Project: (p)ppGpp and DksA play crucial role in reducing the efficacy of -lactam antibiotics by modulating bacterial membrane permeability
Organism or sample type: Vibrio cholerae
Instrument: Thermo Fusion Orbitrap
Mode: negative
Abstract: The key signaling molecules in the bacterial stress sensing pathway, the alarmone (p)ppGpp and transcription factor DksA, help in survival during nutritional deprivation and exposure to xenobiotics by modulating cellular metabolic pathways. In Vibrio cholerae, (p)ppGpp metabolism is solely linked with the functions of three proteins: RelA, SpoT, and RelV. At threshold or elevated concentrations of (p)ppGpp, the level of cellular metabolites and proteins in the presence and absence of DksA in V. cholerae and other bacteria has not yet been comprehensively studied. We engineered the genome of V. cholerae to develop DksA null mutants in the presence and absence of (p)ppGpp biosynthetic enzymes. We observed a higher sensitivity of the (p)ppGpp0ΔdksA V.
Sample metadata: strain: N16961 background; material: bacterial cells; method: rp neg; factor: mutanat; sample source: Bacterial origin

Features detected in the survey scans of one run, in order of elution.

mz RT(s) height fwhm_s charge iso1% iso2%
513.0352 579 2.5e4 48 - - -
645.0357 579 2.3e4 34 - - -
412.9852 579 2.2e4 45 - - -
476.9796 579 2.2e4 52 - - -
711.0273 579 2.2e4 37 - - -
507.0260 579 2.1e4 45 - - -
595.0218 579 1.9e4 75 - - -
577.0315 579 1.9e4 50 - - -
659.0146 579 1.8e4 39 - - -
461.0229 579 1.7e4 52 - - -
541.0303 579 1.6e4 45 - - -
418.9763 579 1.6e4 27 - - -
677.0059 579 1.5e4 25 - - -
593.0427 579 1.5e4 27 - - -
527.0509 579 1.5e4 32 - - -
665.0416 581 3.2e4 30 - - -
404.9966 581 3.1e4 27 - - -
647.0146 581 3.1e4 37 - - -
552.9918 581 2.8e4 41 - - -
545.0049 581 2.7e4 61 - - -
414.9818 581 2.7e4 18 - - -
577.0113 581 2.6e4 54 - - -
543.0263 581 2.2e4 54 - - -
647.0505 581 2.2e4 34 - - -
162.8390 581 2.2e4 45 - - -
568.9868 581 2.1e4 50 - - -
597.0543 581 2.0e4 46 - - -
477.0168 581 2.0e4 62 - - -
643.0392 581 1.9e4 41 - - -
599.0334 581 1.9e4 34 - - -
517.0300 581 1.8e4 50 - - -
515.0310 581 1.8e4 27 - - -
641.0234 581 1.6e4 32 - - -
629.0599 581 1.6e4 37 - - -
580.9869 581 1.6e4 41 - - -
673.0300 581 1.5e4 21 - - -
553.0483 581 1.5e4 14 - - -
581.0427 581 1.3e4 30 - - -
497.0043 583 3.3e4 50 - - -
514.9950 583 3.0e4 46 - - -
495.0077 583 2.9e4 66 - - -
561.0170 583 2.8e4 34 - - -
476.9978 583 2.8e4 34 - - -
525.0165 583 2.7e4 37 - - -
715.0389 583 2.7e4 32 - - -
562.9954 583 2.6e4 46 - - -
413.0029 583 2.6e4 32 - - -
489.0157 583 2.5e4 34 - - -
430.9940 583 2.5e4 34 - - -
446.9879 583 2.4e4 36 - - -
661.0303 583 2.4e4 39 - - -
571.0018 583 2.3e4 45 - - -
558.9827 583 2.2e4 41 - - -
258.9160 583 2.1e4 77 - - -
532.9858 583 2.1e4 39 - - -
463.0188 583 2.1e4 23 - - -
539.0137 583 2.0e4 41 - - -
559.0205 583 2.0e4 52 - - -
442.9952 583 1.9e4 64 - - -
471.0249 583 1.7e4 27 - - -
799.4540 583 1.6e4 93 - - -
640.9863 583 1.6e4 32 - - -
631.0026 583 1.5e4 54 - - -
747.0454 583 1.4e4 29 - - -
731.0138 583 1.4e4 36 - - -
623.0135 583 1.4e4 36 - - -
247.0006 583 1.3e4 9 - - -
607.0386 583 1.2e4 16 - - -
615.0084 585 3.1e4 39 - - -
563.0321 585 3.0e4 46 - - -
697.0479 585 2.9e4 32 - - -
550.9956 585 2.8e4 54 - - -
466.9938 585 2.8e4 39 - - -
450.9825 585 2.7e4 45 - - -
538.9955 585 2.6e4 36 - - -
600.9927 585 2.5e4 39 - - -
665.0053 585 2.5e4 34 - - -
679.0210 585 2.5e4 30 - - -
595.0385 585 2.3e4 34 - - -
661.4645 585 2.2e4 43 - - -
611.0332 585 2.2e4 48 - - -
593.0235 585 2.1e4 39 - - -
488.9796 585 2.1e4 37 - - -
627.0079 585 2.0e4 41 - - -
495.0272 585 1.9e4 87 - - -
567.0267 585 1.9e4 30 - - -
679.0566 585 1.9e4 27 - - -
751.0201 585 1.8e4 37 - - -
675.0457 585 1.8e4 29 - - -
653.0052 585 1.7e4 37 - - -
659.0512 585 1.6e4 34 - - -
577.0476 585 1.6e4 29 - - -
627.0282 585 1.5e4 41 - - -
469.0092 586 3.1e4 34 - - -
482.9886 586 3.0e4 43 - - -
457.0095 586 3.0e4 30 - - -
533.0222 586 2.8e4 37 - - -
509.0042 586 2.6e4 39 - - -
695.0326 586 2.5e4 36 - - -
603.0086 586 2.3e4 37 - - -
585.0178 586 2.3e4 36 - - -
535.0205 586 2.2e4 55 - - -
677.0419 586 2.2e4 37 - - -
501.0167 586 2.2e4 54 - - -
595.0021 586 2.2e4 50 - - -
398.9870 586 2.1e4 16 - - -
713.0233 586 2.0e4 39 - - -
160.8419 586 2.0e4 46 - - -
459.3270 586 1.9e4 16 - - -
612.9931 586 1.7e4 37 - - -
553.0282 586 1.7e4 21 - - -
729.0178 586 1.7e4 36 - - -
483.0260 586 1.6e4 54 - - -
663.0085 586 1.5e4 46 - - -
579.0636 586 1.4e4 16 - - -
641.0044 586 1.4e4 36 - - -
410.9875 588 3.3e4 29 - - -
434.9872 588 2.9e4 36 - - -
613.0293 588 2.8e4 37 - - -
663.0263 588 2.7e4 32 - - -
513.0162 588 2.5e4 36 - - -
520.9857 588 2.5e4 39 - - -
519.0071 588 2.4e4 37 - - -
733.0293 588 2.3e4 36 - - -
506.9892 588 2.3e4 43 - - -
526.9952 588 2.2e4 41 - - -
643.0203 588 2.0e4 34 - - -
539.0327 588 1.9e4 39 - - -
591.0081 588 1.7e4 39 - - -
523.0196 588 1.7e4 37 - - -
614.9893 588 1.7e4 32 - - -
462.9824 588 1.6e4 32 - - -
588.9920 588 1.6e4 36 - - -
682.9963 588 1.6e4 37 - - -
650.9903 588 1.5e4 36 - - -
621.0154 588 1.5e4 30 - - -
661.0662 588 1.5e4 25 - - -
631.0390 588 1.3e4 14 - - -
504.9913 590 3.2e4 34 - - -
475.0002 590 3.0e4 34 - - -
649.0107 590 2.9e4 45 - - -
512.9984 590 2.6e4 62 - - -
681.0168 590 2.5e4 39 - - -
629.0047 590 2.5e4 37 - - -
557.0043 590 2.4e4 43 - - -
353.2158 590 2.2e4 37 - - -
697.0115 590 2.0e4 37 - - -
609.0175 590 2.0e4 45 - - -
494.9887 590 1.9e4 48 - - -
565.0280 590 1.9e4 30 - - -
575.0328 590 1.8e4 20 - - -
620.9984 590 1.8e4 39 - - -
521.0224 590 1.8e4 37 - - -
593.0049 590 1.8e4 41 - - -
627.0449 590 1.8e4 34 - - -
667.0016 590 1.7e4 39 - - -
474.9821 590 1.7e4 39 - - -
573.0176 590 1.6e4 41 - - -
621.0355 590 1.6e4 37 - - -
496.9852 590 1.5e4 27 - - -
709.0118 590 1.5e4 14 - - -
691.0210 590 1.4e4 29 - - -
564.9919 592 3.2e4 34 - - -
511.0007 592 3.1e4 39 - - -
701.0232 592 3.1e4 32 - - -
551.0128 592 2.9e4 36 - - -
543.0073 592 2.8e4 41 - - -
507.0067 592 2.8e4 36 - - -
559.0016 592 2.5e4 37 - - -
499.0023 592 2.4e4 86 - - -
589.0296 592 2.3e4 41 - - -
719.0137 592 2.3e4 37 - - -
661.0105 592 2.3e4 37 - - -
602.9890 592 2.2e4 34 - - -
635.0145 592 2.2e4 39 - - -
634.9948 592 2.1e4 41 - - -
617.0239 592 2.0e4 43 - - -
544.9858 592 1.8e4 30 - - -
530.9893 592 1.8e4 64 - - -
657.0171 592 1.8e4 34 - - -
699.0078 592 1.8e4 37 - - -
639.0263 592 1.7e4 37 - - -
613.0122 592 1.7e4 73 - - -
556.9862 592 1.7e4 30 - - -
591.0264 592 1.7e4 52 - - -
585.0343 592 1.6e4 12 - - -
693.0170 592 1.6e4 39 - - -
228.9906 592 1.4e4 96 - - -
608.9984 592 1.3e4 27 - - -
452.9780 592 1.3e4 27 - - -
618.9843 592 1.3e4 7 - - -
747.0087 592 1.1e4 14 - - -
531.0072 593 3.2e4 39 - - -
249.1531 593 3.0e4 11 - - -
569.0035 593 3.0e4 36 - - -
596.9982 593 2.8e4 41 - - -
378.9811 593 2.8e4 11 - - -
611.0140 593 2.6e4 37 - - -
492.9912 593 2.5e4 37 - - -
358.9749 593 2.5e4 11 - - -
